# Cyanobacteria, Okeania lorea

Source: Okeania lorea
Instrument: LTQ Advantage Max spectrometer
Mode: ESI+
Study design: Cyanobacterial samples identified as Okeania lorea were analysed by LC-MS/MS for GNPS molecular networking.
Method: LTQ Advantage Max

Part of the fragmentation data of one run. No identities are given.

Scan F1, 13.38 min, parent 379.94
peaks = [(231.0066, 0.101), (267.3233, 0.085), (276.1043, 0.083), (277.7686, 0.081), (290.2075, 0.211), (296.9707, 0.140), (303.3426, 0.074), (333.2965, 0.136), (333.9350, 0.130), (343.3177, 0.087), (344.1674, 0.235), (345.4177, 0.070), (348.1938, 0.089), (350.9082, 0.116), (361.1982, 1.000), (362.1817, 0.615), (363.2121, 0.065), (364.3894, 0.094)]

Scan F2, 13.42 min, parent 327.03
peaks = [(147.0952, 0.200), (152.1484, 0.071), (157.1534, 0.124), (161.0790, 0.081), (175.1288, 0.120), (176.2268, 0.088), (213.1550, 0.092), (215.1759, 0.087), (228.2202, 0.106), (233.1483, 0.125), (237.1369, 0.124), (250.8403, 0.357), (255.2016, 0.129), (273.2935, 0.641), (291.3044, 1.000), (295.2100, 0.076), (308.3077, 0.230), (309.0900, 0.807)]

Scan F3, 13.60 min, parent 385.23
peaks = [(271.1467, 0.112), (272.1903, 0.028), (313.1741, 0.169), (331.1761, 0.099), (347.1797, 0.028), (349.2549, 1.000), (367.0948, 0.033), (369.9839, 0.051)]

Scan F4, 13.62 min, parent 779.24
peaks = [(336.0338, 0.147), (405.2523, 0.127), (499.1447, 0.118), (575.1350, 0.146), (600.4050, 0.127), (653.2016, 0.248), (664.6283, 0.206), (671.0066, 0.179), (689.2842, 0.510), (707.0619, 0.535), (716.4232, 0.181), (719.5005, 0.238), (725.1913, 0.703), (734.7422, 0.138), (743.2819, 1.000), (745.9169, 0.151), (760.4252, 0.450), (761.4551, 0.663)]

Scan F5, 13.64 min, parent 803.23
peaks = [(626.2847, 0.168), (657.3911, 0.142), (712.6152, 0.124), (729.2268, 0.217), (730.4620, 0.435), (742.7927, 0.150), (744.6346, 0.189), (746.2346, 0.282), (757.6643, 0.270), (758.6661, 0.275), (759.5443, 0.745), (766.7263, 0.159), (781.3729, 0.150), (784.0790, 0.178), (784.9507, 1.000), (785.6238, 0.403), (789.0363, 0.126), (793.9724, 0.343)]

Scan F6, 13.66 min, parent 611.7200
peaks = [(238.1017, 0.255), (282.7862, 0.215), (298.7103, 0.409), (354.9625, 0.644), (356.0693, 1.000), (357.0070, 0.286), (418.1250, 0.251), (437.2833, 0.235), (443.9501, 0.190), (495.8664, 0.212), (538.3243, 0.257), (553.2712, 0.323), (576.6354, 0.260), (577.9493, 0.268), (580.2860, 0.295), (589.2382, 0.350), (593.0344, 0.747), (594.3733, 0.343)]

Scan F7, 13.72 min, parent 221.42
peaks = [(93.9285, 0.060), (121.0197, 0.054), (123.1551, 0.128), (125.0172, 0.058), (133.0423, 0.186), (137.1059, 0.082), (139.1137, 0.096), (142.1783, 0.075), (147.1069, 0.166), (151.1347, 0.078), (161.1605, 0.312), (175.0730, 0.288), (177.1444, 0.150), (179.1738, 0.195), (193.1531, 0.427), (203.0295, 1.000), (204.2575, 0.477), (207.1085, 0.052)]

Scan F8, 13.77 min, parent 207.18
peaks = [(119.1620, 0.021), (121.0383, 0.039), (133.0504, 0.078), (147.1556, 0.083), (149.1124, 0.073), (151.0497, 0.130), (165.2000, 1.000), (170.9787, 0.027), (189.2065, 0.407)]

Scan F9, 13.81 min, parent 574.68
peaks = [(190.2008, 0.138), (231.1478, 0.172), (371.3012, 0.382), (384.2748, 0.200), (414.2872, 0.136), (442.1471, 0.169), (452.8864, 0.142), (489.6547, 0.121), (497.3987, 0.147), (515.0680, 0.561), (538.2745, 0.152), (539.0209, 0.122), (542.4401, 0.213), (547.2579, 0.162), (556.0717, 1.000), (556.9624, 0.319), (557.5760, 0.129), (566.6245, 0.132)]

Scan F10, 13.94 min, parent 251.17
peaks = [(137.0325, 0.069), (153.1342, 0.112), (169.1920, 0.068), (180.0401, 0.079), (181.1581, 0.150), (191.0558, 0.138), (193.2086, 0.232), (194.9670, 0.070), (205.1640, 0.126), (215.1059, 0.136), (216.1030, 1.000), (216.8804, 0.078), (218.2348, 0.151), (223.2130, 0.299), (224.0954, 0.078), (225.1523, 0.461), (235.2966, 0.192), (244.2619, 0.056)]

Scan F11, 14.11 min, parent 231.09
peaks = [(109.0531, 0.029), (119.0847, 0.045), (133.0961, 0.027), (137.1424, 0.032), (143.0492, 0.074), (145.1542, 0.414), (147.1660, 0.142), (157.0322, 0.107), (161.0989, 0.136), (163.1160, 0.059), (171.0832, 0.137), (175.0767, 0.090), (185.1135, 0.489), (187.1038, 0.043), (189.1625, 0.218), (195.1296, 0.104), (203.1707, 0.247), (213.2036, 1.000)]

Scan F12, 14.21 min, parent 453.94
peaks = [(219.2348, 0.234), (245.2531, 0.100), (284.2191, 0.166), (306.2560, 0.162), (310.0811, 0.092), (327.8723, 0.145), (355.4130, 0.160), (382.2931, 0.102), (396.2706, 0.115), (397.4762, 0.102), (408.2118, 0.113), (417.3560, 0.474), (418.4594, 0.176), (426.4251, 0.174), (427.2780, 0.104), (434.9709, 1.000), (435.9343, 0.507), (437.1923, 0.155)]

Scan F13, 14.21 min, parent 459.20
peaks = [(232.1602, 0.031), (246.2878, 0.125), (339.2129, 0.769), (346.0801, 0.209), (381.6739, 0.024), (399.2179, 1.000), (413.4519, 0.075), (415.2809, 0.026), (423.0474, 0.043), (426.3443, 0.025), (429.4271, 0.040), (440.5304, 0.068), (441.1753, 0.074), (450.0825, 0.026)]

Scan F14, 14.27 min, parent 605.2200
peaks = [(382.9695, 0.201), (394.3555, 0.156), (460.3919, 0.171), (465.4393, 0.153), (532.4772, 0.407), (540.0543, 0.307), (541.1349, 0.324), (545.2970, 0.281), (551.8052, 0.166), (559.3229, 0.256), (560.2778, 0.261), (561.9086, 0.388), (569.1660, 1.000), (572.2040, 0.510), (573.2094, 0.402), (574.9370, 0.489), (586.2535, 0.684), (587.1740, 0.734)]

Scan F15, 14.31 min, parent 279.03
peaks = [(163.0952, 0.130), (167.0387, 0.141), (191.1149, 0.080), (195.1495, 0.110), (205.0255, 1.000), (210.9942, 0.065), (217.1258, 0.049), (219.0647, 0.199), (221.1471, 0.063), (223.0716, 0.157), (229.1030, 0.102), (232.9751, 0.067), (237.0780, 0.462), (240.9585, 0.068), (242.8900, 0.139), (247.1329, 0.508), (248.9632, 0.072), (261.2474, 0.490)]

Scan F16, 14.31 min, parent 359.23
peaks = [(189.1872, 0.167), (197.1413, 0.064), (221.0757, 0.137), (239.0766, 0.497), (243.1036, 0.071), (245.2906, 0.172), (253.1208, 0.283), (257.1281, 0.217), (263.1293, 0.295), (275.1829, 0.102), (281.1423, 1.000), (298.9566, 0.334), (300.8737, 0.064), (313.2591, 0.070), (317.1577, 0.158), (323.1917, 0.298), (327.1282, 0.119), (341.3333, 0.836)]

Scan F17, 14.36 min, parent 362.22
peaks = [(132.0730, 0.120), (133.0800, 0.097), (134.9129, 0.102), (147.0907, 0.072), (160.9224, 0.060), (188.9786, 0.073), (203.2615, 0.298), (213.1366, 0.125), (221.2660, 0.311), (249.2496, 0.109), (260.8542, 0.056), (262.0318, 0.067), (266.9407, 0.108), (289.8467, 0.059), (316.1638, 0.280), (334.2327, 1.000), (344.1008, 0.612), (345.2150, 0.137)]

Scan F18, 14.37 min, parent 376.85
peaks = [(223.1984, 0.082), (231.1018, 0.156), (237.1396, 0.088), (241.9196, 0.101), (270.3345, 0.097), (298.9463, 0.125), (317.0084, 0.165), (326.2029, 0.138), (328.2436, 0.080), (329.2930, 0.113), (331.1430, 0.086), (332.6910, 0.067), (342.1196, 0.099), (347.4064, 0.089), (349.2792, 0.144), (358.2571, 0.290), (359.1927, 1.000), (360.2998, 0.077)]

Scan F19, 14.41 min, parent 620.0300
peaks = [(306.2712, 0.167), (333.3885, 0.141), (405.0808, 0.140), (457.6848, 0.125), (464.1708, 0.084), (466.4228, 0.169), (478.0394, 0.119), (486.1694, 0.167), (560.1377, 0.108), (561.3178, 0.150), (566.9205, 0.195), (574.5442, 0.128), (581.0035, 0.229), (583.2528, 0.214), (588.2866, 0.274), (596.5557, 0.135), (601.3176, 1.000), (602.3339, 0.093)]

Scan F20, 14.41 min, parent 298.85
peaks = [(171.0788, 0.155), (194.0924, 0.120), (197.1893, 0.299), (199.0515, 0.224), (211.1441, 0.252), (227.2264, 0.129), (229.1344, 0.448), (239.1431, 0.247), (241.2401, 0.146), (242.9787, 0.175), (252.0171, 0.222), (253.2816, 0.503), (255.1827, 0.219), (257.2307, 0.447), (271.2131, 0.161), (275.9622, 0.304), (280.1389, 0.444), (281.1745, 1.000)]

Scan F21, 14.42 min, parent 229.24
peaks = [(105.0697, 0.056), (108.0266, 0.082), (110.1495, 0.039), (130.1430, 0.085), (141.0632, 0.034), (151.1113, 0.276), (159.0976, 0.077), (161.0243, 0.045), (171.0874, 0.045), (173.1803, 0.185), (176.1641, 0.447), (183.1791, 0.104), (187.1346, 0.094), (194.1192, 1.000), (201.2589, 0.154), (211.1707, 0.800), (212.0383, 0.543), (214.0476, 0.073)]

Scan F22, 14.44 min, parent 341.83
peaks = [(173.8843, 0.118), (175.1586, 0.129), (179.2015, 0.259), (205.1492, 0.137), (215.2409, 0.296), (223.1899, 0.109), (237.1426, 0.137), (247.1741, 0.106), (251.1945, 0.143), (281.1364, 0.964), (282.1262, 0.232), (297.0241, 0.238), (303.1274, 0.139), (305.1986, 0.379), (306.1045, 0.194), (312.8123, 0.176), (323.1798, 1.000), (324.3006, 0.667)]

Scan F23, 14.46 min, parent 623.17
peaks = [(477.5844, 0.117), (478.3100, 0.100), (526.2698, 0.062), (536.1696, 0.027), (544.2040, 0.064), (544.8386, 0.023), (549.2179, 0.025), (558.1456, 1.000), (558.8261, 0.709), (560.2615, 0.045), (590.7150, 0.066), (591.4449, 0.066), (601.2521, 0.039)]

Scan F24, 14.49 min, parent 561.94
peaks = [(359.8506, 0.213), (369.1776, 0.175), (370.1538, 0.202), (401.0020, 0.208), (422.3158, 0.241), (445.1317, 0.289), (447.1375, 0.233), (462.4483, 0.150), (501.0730, 0.567), (503.0743, 0.157), (515.2582, 0.246), (525.4117, 0.348), (529.2150, 0.936), (530.1273, 0.189), (543.2024, 0.479), (544.1969, 1.000), (544.9305, 0.231), (552.5731, 0.567)]

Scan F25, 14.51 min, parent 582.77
peaks = [(274.0965, 0.131), (356.9080, 0.199), (373.2344, 0.174), (388.8450, 0.145), (395.2681, 0.181), (399.2024, 0.163), (455.5428, 0.137), (510.5129, 0.165), (517.1840, 0.237), (517.9700, 0.224), (518.7832, 0.191), (523.1404, 0.519), (547.1277, 0.195), (550.2732, 1.000), (551.4258, 0.257), (564.1847, 0.362), (565.2023, 0.604), (573.4922, 0.176)]

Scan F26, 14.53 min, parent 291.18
peaks = [(121.1564, 0.021), (134.0658, 0.055), (143.1007, 0.033), (147.0902, 0.044), (159.0437, 0.030), (163.1224, 0.025), (171.0096, 0.033), (189.0516, 0.058), (197.1940, 0.049), (199.1572, 0.037), (207.2011, 0.023), (217.2486, 0.117), (231.2494, 0.038), (233.1386, 0.025), (237.2930, 0.067), (245.1512, 0.040), (255.2297, 0.121), (273.1738, 1.000)]

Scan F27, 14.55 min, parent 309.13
peaks = [(173.1809, 0.022), (217.2418, 0.043), (223.0023, 0.033), (226.8971, 0.036), (235.8389, 0.048), (254.2753, 0.035), (273.1934, 0.143), (291.2851, 1.000), (294.1319, 0.022)]

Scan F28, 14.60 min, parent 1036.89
peaks = [(531.1013, 0.372), (534.2253, 0.276), (589.3302, 0.861), (590.3799, 0.260), (654.0874, 0.380), (689.5731, 0.340), (747.5187, 0.373), (767.1765, 0.276), (861.4065, 0.797), (895.4725, 0.653), (907.1868, 0.287), (974.8632, 0.431), (992.1912, 0.436), (1000.5623, 0.949), (1003.9272, 0.372), (1004.7189, 0.840), (1018.0426, 1.000), (1018.9528, 0.289)]

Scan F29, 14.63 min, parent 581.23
peaks = [(356.0082, 0.151), (395.4056, 0.232), (445.1303, 0.162), (453.1976, 0.167), (503.6960, 0.159), (520.2506, 0.251), (522.4387, 0.182), (540.6970, 0.392), (549.2534, 0.800), (550.2356, 0.614), (551.6229, 0.203), (559.1682, 0.328), (562.0847, 0.326), (563.2483, 0.698), (564.2550, 1.000), (567.3213, 0.161), (571.7731, 0.491), (572.8270, 0.183)]

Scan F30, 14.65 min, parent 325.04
peaks = [(123.0591, 0.069), (159.0410, 0.058), (171.2025, 0.065), (175.0458, 0.074), (209.1964, 0.051), (233.2079, 0.048), (239.2119, 0.048), (243.0094, 0.053), (253.1418, 0.069), (271.2237, 0.094), (279.2317, 0.060), (289.0908, 0.387), (290.9687, 0.050), (291.9023, 0.065), (297.1644, 0.045), (306.3651, 0.464), (307.1638, 1.000), (308.0511, 0.058)]

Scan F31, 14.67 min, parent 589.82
peaks = [(244.1397, 0.223), (301.2414, 0.233), (352.2524, 0.122), (396.0899, 0.134), (444.5070, 0.189), (467.2128, 0.110), (510.8176, 0.132), (546.3564, 0.257), (552.6097, 0.165), (553.6245, 0.156), (554.5814, 0.185), (558.1716, 0.268), (560.4933, 0.182), (571.3069, 1.000), (572.4753, 0.439), (574.7625, 0.113), (580.0298, 0.121), (580.7794, 0.140)]

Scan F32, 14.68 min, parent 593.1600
peaks = [(369.2283, 0.026), (403.0457, 0.023), (405.1856, 0.036), (448.0274, 0.025), (496.4012, 0.103), (497.3008, 0.040), (513.2164, 0.092), (514.0569, 0.060), (515.3779, 0.025), (528.2802, 0.647), (528.9736, 0.344), (529.7463, 0.040), (545.1206, 0.021), (560.9603, 1.000), (561.8845, 0.137), (562.8369, 0.028), (575.2334, 0.040), (584.0789, 0.024)]

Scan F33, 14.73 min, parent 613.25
peaks = [(355.3324, 0.213), (356.6577, 0.157), (400.8937, 0.150), (428.7538, 0.517), (467.7837, 0.223), (469.3991, 0.177), (509.7465, 0.181), (539.2389, 0.185), (548.2783, 0.533), (549.2386, 1.000), (553.3317, 0.614), (554.2025, 0.199), (569.0211, 0.260), (569.6613, 0.195), (577.1012, 0.246), (581.3027, 0.320), (594.6481, 0.321), (595.4610, 0.211)]

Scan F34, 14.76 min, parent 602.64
peaks = [(232.0989, 0.301), (246.1777, 0.422), (441.2322, 0.287), (455.0295, 0.788), (456.0772, 0.458), (512.4287, 0.290), (514.4153, 0.261), (537.4860, 1.000), (538.3492, 0.509), (564.3785, 0.215), (565.9313, 0.296), (567.2043, 0.216), (569.7296, 0.732), (570.4816, 0.500), (583.6783, 0.248), (584.5048, 0.667), (585.4609, 0.602), (593.1511, 0.627)]

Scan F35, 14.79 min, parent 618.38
peaks = [(330.9067, 0.296), (392.3098, 0.924), (502.6886, 0.396), (517.4108, 0.490), (520.5406, 0.262), (538.3347, 0.486), (544.4384, 0.383), (552.5899, 0.358), (553.9509, 0.378), (568.3970, 0.261), (582.1549, 0.709), (585.9252, 0.843), (586.5415, 0.441), (588.1020, 0.692), (588.8438, 0.564), (599.5120, 1.000), (600.3475, 0.962), (603.6113, 0.293)]

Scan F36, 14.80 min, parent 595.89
peaks = [(329.7115, 0.471), (400.1490, 0.246), (408.8727, 0.227), (484.2973, 0.479), (503.0339, 0.458), (530.1643, 0.343), (530.8400, 0.430), (531.5644, 0.377), (532.5332, 0.271), (535.2985, 0.260), (550.6310, 0.226), (551.9605, 0.562), (559.3269, 0.463), (560.5875, 0.484), (562.4897, 0.238), (563.1680, 0.429), (577.2437, 1.000), (586.3933, 0.523)]

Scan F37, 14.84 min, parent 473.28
peaks = [(246.2287, 0.924), (313.0872, 0.238), (327.1369, 0.051), (328.0934, 0.060), (342.2857, 0.053), (360.1235, 1.000), (377.3404, 0.036), (383.7091, 0.069), (413.2155, 0.184), (424.8665, 0.036), (427.3698, 0.246), (429.2773, 0.043), (430.2697, 0.058), (437.1153, 0.076), (443.2498, 0.035), (455.3403, 0.216), (457.7488, 0.043), (464.1581, 0.049)]

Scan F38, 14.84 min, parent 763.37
peaks = [(265.1778, 0.041), (528.8468, 0.042), (529.5079, 0.051), (570.0222, 0.061), (625.7626, 0.027), (634.2649, 0.076), (652.2610, 0.040), (661.2230, 0.223), (661.8596, 0.045), (689.6635, 0.131), (690.3472, 0.186), (697.9009, 0.045), (698.5172, 0.082), (699.1183, 1.000), (701.6876, 0.030), (731.4008, 0.030), (744.1217, 0.134), (745.6160, 0.044)]

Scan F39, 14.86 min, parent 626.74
peaks = [(390.4081, 0.032), (429.8357, 0.029), (481.3412, 0.060), (509.2247, 0.075), (547.2832, 0.037), (551.2826, 0.077), (553.2401, 0.255), (554.2911, 0.160), (555.2811, 0.029), (560.8328, 0.054), (581.3214, 0.224), (583.3700, 1.000), (594.4258, 0.034), (595.3986, 0.066), (605.6197, 0.036), (608.2671, 0.098), (609.2534, 0.135), (617.4225, 0.032)]

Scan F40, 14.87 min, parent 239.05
peaks = [(135.0637, 0.279), (144.0159, 0.032), (148.9016, 0.033), (156.9107, 0.037), (163.8178, 0.033), (167.2009, 0.150), (169.1450, 0.538), (179.1361, 0.063), (183.0468, 0.174), (192.9576, 0.225), (196.0807, 0.145), (197.0943, 0.303), (201.9989, 0.058), (205.1853, 0.130), (213.8582, 0.053), (221.1849, 1.000), (221.9497, 0.046), (224.2448, 0.379)]

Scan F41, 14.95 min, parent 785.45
peaks = [(352.1269, 0.095), (355.1961, 0.129), (413.3102, 0.105), (430.8473, 0.034), (469.2182, 0.029), (497.2415, 1.000), (511.0835, 0.030), (512.3906, 0.033), (628.0593, 0.024), (641.3167, 0.048), (721.3046, 0.028), (741.1611, 0.024), (749.2323, 0.030), (752.1683, 0.033), (766.4731, 0.076), (767.3336, 0.163), (768.3372, 0.050), (775.5754, 0.029)]

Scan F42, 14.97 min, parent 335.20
peaks = [(257.3058, 0.199), (275.1169, 0.022), (299.0759, 0.135), (317.1229, 1.000)]

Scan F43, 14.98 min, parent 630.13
peaks = [(484.6697, 0.067), (485.3612, 0.070), (533.4860, 0.085), (543.3330, 0.028), (555.4252, 0.055), (556.3673, 0.096), (557.1530, 0.027), (565.4142, 1.000), (566.3861, 0.051), (567.3173, 0.025), (568.8409, 0.024), (583.3333, 0.075), (585.2608, 0.251), (586.3617, 0.062), (597.8351, 0.065), (611.0717, 0.043), (612.5100, 0.025), (620.6395, 0.030)]

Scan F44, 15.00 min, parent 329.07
peaks = [(208.9726, 0.092), (225.2227, 0.109), (250.8982, 0.136), (252.9793, 0.477), (255.2723, 0.138), (266.8194, 0.119), (269.1553, 0.208), (276.3040, 0.549), (291.1574, 0.181), (293.2870, 0.373), (294.0078, 0.670), (301.1406, 0.223), (305.1628, 0.112), (309.7803, 0.125), (311.0681, 1.000), (311.9679, 0.391), (313.1277, 0.133), (319.8581, 0.118)]

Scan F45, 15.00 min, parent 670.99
peaks = [(384.2018, 0.022), (529.1234, 0.186), (529.7386, 0.072), (597.0804, 0.146), (597.9460, 0.037), (605.8360, 1.000), (608.5547, 0.021)]

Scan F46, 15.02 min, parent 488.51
peaks = [(173.1589, 0.123), (262.0895, 0.137), (275.9941, 0.446), (278.0526, 0.302), (291.0867, 0.188), (346.0868, 0.121), (414.4861, 0.377), (428.8490, 0.180), (442.2610, 0.184), (445.4257, 0.360), (447.5028, 0.192), (452.1729, 0.512), (461.9356, 0.358), (467.6703, 1.000), (468.6689, 0.271), (470.1650, 0.402), (471.1992, 0.201), (475.7668, 0.185)]

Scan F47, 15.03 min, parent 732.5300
peaks = [(667.6254, 0.025), (701.2882, 0.345), (701.9307, 0.180), (709.8030, 0.289), (710.6692, 1.000), (714.2152, 0.027)]

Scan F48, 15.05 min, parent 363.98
peaks = [(133.0752, 0.225), (134.0582, 0.191), (135.0817, 0.330), (232.1660, 0.361), (235.1463, 0.193), (238.1648, 0.340), (238.9120, 0.164), (261.2122, 0.177), (294.2568, 0.245), (305.1443, 0.329), (317.2213, 0.324), (331.3281, 0.200), (335.3115, 0.644), (336.2859, 0.159), (344.2073, 0.247), (345.1513, 0.891), (346.4286, 1.000), (353.8454, 0.266)]

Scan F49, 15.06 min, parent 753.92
peaks = [(491.8010, 0.437), (533.4592, 0.532), (616.8390, 0.391), (679.5112, 0.476), (688.5032, 0.415), (701.2794, 0.461), (702.5493, 0.847), (706.2148, 0.393), (708.3806, 0.467), (709.2782, 1.000), (714.5502, 0.550), (723.1573, 0.542), (730.8615, 0.463), (732.0681, 0.506), (734.5105, 0.576), (735.2128, 0.634), (736.2983, 0.559), (744.2820, 0.397)]

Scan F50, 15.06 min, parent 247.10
peaks = [(109.0967, 0.055), (123.1303, 0.077), (158.7988, 0.027), (173.0779, 0.173), (176.9336, 0.087), (187.1296, 0.170), (191.1770, 0.163), (199.1216, 0.026), (201.1479, 0.307), (210.0790, 0.045), (219.0876, 0.261), (223.8126, 0.031), (229.1548, 1.000), (231.1327, 0.030), (232.0282, 0.193), (232.8018, 0.156)]

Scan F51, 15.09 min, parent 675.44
peaks = [(291.1688, 0.033), (529.2766, 0.060), (545.2535, 1.000), (546.6849, 0.028), (550.7935, 0.027), (579.0042, 0.032), (581.3143, 0.023), (604.0319, 0.021), (610.7726, 0.059), (614.6199, 0.027), (630.4508, 0.033), (642.5426, 0.058), (643.1986, 0.205), (644.4047, 0.188), (653.3032, 0.208), (653.9619, 0.024), (657.3591, 0.063), (665.7399, 0.028)]

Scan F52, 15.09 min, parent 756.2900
peaks = [(440.2468, 0.249), (540.0394, 0.261), (569.6808, 0.209), (622.3444, 0.416), (654.6968, 0.246), (681.7032, 0.284), (689.9590, 0.373), (690.5922, 0.273), (691.4507, 1.000), (692.4257, 0.211), (695.0032, 0.254), (697.6935, 0.306), (698.7108, 0.222), (711.7157, 0.267), (724.4363, 0.540), (733.6636, 0.594), (737.4169, 0.308), (738.1796, 0.325)]

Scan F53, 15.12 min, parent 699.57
peaks = [(440.9067, 0.025), (529.1449, 0.227), (529.8249, 0.078), (596.7202, 0.042), (625.2092, 0.117), (625.9305, 0.123), (627.1408, 0.034), (633.6642, 0.045), (634.4739, 1.000), (636.3223, 0.023), (639.2838, 0.029), (666.4388, 0.026), (667.3920, 0.036), (668.2070, 0.026), (680.6425, 0.035), (681.8414, 0.021)]

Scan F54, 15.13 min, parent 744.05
peaks = [(482.2648, 0.028), (623.1121, 0.025), (678.5352, 0.034), (682.9913, 0.028), (698.9970, 0.024), (712.3744, 0.496), (713.0803, 0.585), (721.5458, 1.000), (722.4706, 0.238), (725.3065, 0.021)]

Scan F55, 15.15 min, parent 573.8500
peaks = [(319.2627, 0.165), (346.1658, 0.148), (383.0289, 0.114), (385.3004, 0.160), (431.2233, 0.144), (492.7793, 0.116), (513.1361, 0.174), (516.0138, 0.122), (527.3279, 0.145), (530.9560, 0.163), (534.9952, 0.224), (536.3220, 0.167), (537.1273, 0.189), (545.1176, 0.167), (545.8550, 0.283), (551.5813, 0.133), (555.1588, 1.000), (556.1728, 0.355)]

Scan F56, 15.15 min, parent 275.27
peaks = [(91.0796, 0.077), (105.1323, 0.155), (119.0665, 0.199), (131.0844, 0.132), (133.1686, 0.371), (145.1845, 0.431), (147.1773, 0.437), (157.1342, 0.131), (159.1738, 0.694), (161.0694, 0.251), (171.2213, 0.192), (173.1889, 0.362), (183.1623, 0.122), (187.0920, 0.074), (197.1147, 0.144), (215.2426, 0.110), (229.0664, 0.179), (257.1589, 1.000)]

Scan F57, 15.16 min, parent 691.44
peaks = [(507.7222, 0.140), (529.5972, 0.423), (602.0406, 0.156), (613.3649, 0.214), (617.4327, 0.188), (618.3951, 0.234), (627.1976, 0.746), (632.5405, 0.142), (646.8505, 0.165), (650.4418, 0.245), (654.9691, 0.253), (659.7150, 0.444), (660.3549, 0.560), (661.3914, 0.355), (669.1827, 1.000), (670.0291, 0.349), (672.6829, 0.700), (673.5165, 0.556)]

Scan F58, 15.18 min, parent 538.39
peaks = [(300.1657, 0.071), (388.9795, 0.047), (393.8177, 0.048), (415.4384, 0.106), (440.7393, 0.102), (441.3957, 0.047), (448.7361, 0.239), (449.6976, 0.124), (471.2735, 0.041), (479.2758, 0.038), (502.3434, 0.056), (511.3816, 0.070), (516.3281, 0.066), (519.8970, 0.265), (520.5928, 0.341), (524.4250, 0.145), (526.2708, 0.043), (529.5454, 1.000)]

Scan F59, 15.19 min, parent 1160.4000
peaks = [(799.3995, 0.028), (852.3224, 0.222), (853.5023, 0.023), (865.8533, 0.021), (866.4645, 0.029), (870.2931, 0.186), (1013.0765, 0.049), (1014.4530, 0.050), (1031.3301, 1.000), (1045.4520, 0.026), (1096.4576, 0.023), (1115.6024, 0.027), (1142.2928, 0.081), (1143.4314, 0.023)]

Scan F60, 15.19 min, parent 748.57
peaks = [(662.2223, 0.044), (677.5214, 0.040), (683.1413, 0.153), (683.9953, 0.084), (693.2704, 0.071), (697.3523, 0.054), (711.2882, 0.156), (712.0302, 0.057), (715.3296, 0.091), (716.2622, 0.092), (717.4775, 0.747), (725.4225, 0.192), (726.3063, 1.000), (726.9520, 0.397), (728.7350, 0.048), (729.5477, 0.133), (730.2701, 0.088), (732.6240, 0.043)]
